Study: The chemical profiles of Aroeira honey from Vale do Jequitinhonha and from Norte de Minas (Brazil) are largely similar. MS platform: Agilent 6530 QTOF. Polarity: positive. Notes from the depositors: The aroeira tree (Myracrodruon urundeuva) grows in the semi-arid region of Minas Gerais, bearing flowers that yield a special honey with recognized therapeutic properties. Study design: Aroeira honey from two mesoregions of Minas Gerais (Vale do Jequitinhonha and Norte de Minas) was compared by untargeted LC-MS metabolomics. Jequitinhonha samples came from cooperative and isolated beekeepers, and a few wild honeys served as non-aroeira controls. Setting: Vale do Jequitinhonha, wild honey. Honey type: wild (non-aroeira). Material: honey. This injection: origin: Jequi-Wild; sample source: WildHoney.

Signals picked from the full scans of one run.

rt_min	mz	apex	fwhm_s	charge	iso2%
11.18	150.127	1.7e3	5	-	-
11.18	136.113	1.7e3	22	-	-
11.18	444.245	1.3e3	5	-	-
11.18	349.176	1.0e3	4	-	-
11.18	369.065	1.0e3	3	-	-
11.19	340.178	3.2e3	4	2	-
11.19	353.158	3.1e3	5	1	-
11.19	333.154	3.0e3	11	-	-
11.19	182.191	1.8e3	8	-	-
11.19	229.141	1.3e3	11	-	-
11.19	363.115	1.1e3	7	-	-
11.19	548.328	1.0e3	4	-	-
11.19	293.134	9.9e2	18	-	-
11.20	153.091	1.9e3	6	-	-
11.20	285.134	1.5e3	3	-	-
11.20	223.065	1.4e3	23	-	-
11.20	391.135	1.2e3	4	-	-
11.20	219.018	9.7e2	2	-	-
11.21	321.129	2.0e3	10	-	-
11.21	311.146	2.0e3	4	-	-
11.21	268.065	1.7e3	17	-	-
11.21	268.112	1.3e3	4	-	-
11.21	269.136	1.3e3	6	-	-
11.21	283.088	1.2e3	4	-	-
11.21	110.071	1.1e3	11	-	-
11.21	209.116	9.7e2	14	-	-
11.21	347.168	2.5e3	15	-	-
11.21	305.064	1.7e3	4	-	-
11.21	403.135	1.2e3	4	-	-
11.21	105.035	1.2e3	29	-	-
11.21	198.127	1.1e3	12	-	-
11.21	139.077	1.1e3	7	-	-
11.22	251.088	2.0e3	6	-	-
11.22	403.127	1.4e3	7	-	-
11.22	179.071	1.1e3	15	-	-
11.22	365.110	1.1e3	7	-	-
11.22	313.172	1.0e3	8	-	-
11.22	350.102	1.0e3	31	-	-
11.25	128.144	1.3e3	20	-	-
11.25	349.183	1.1e3	7	-	-
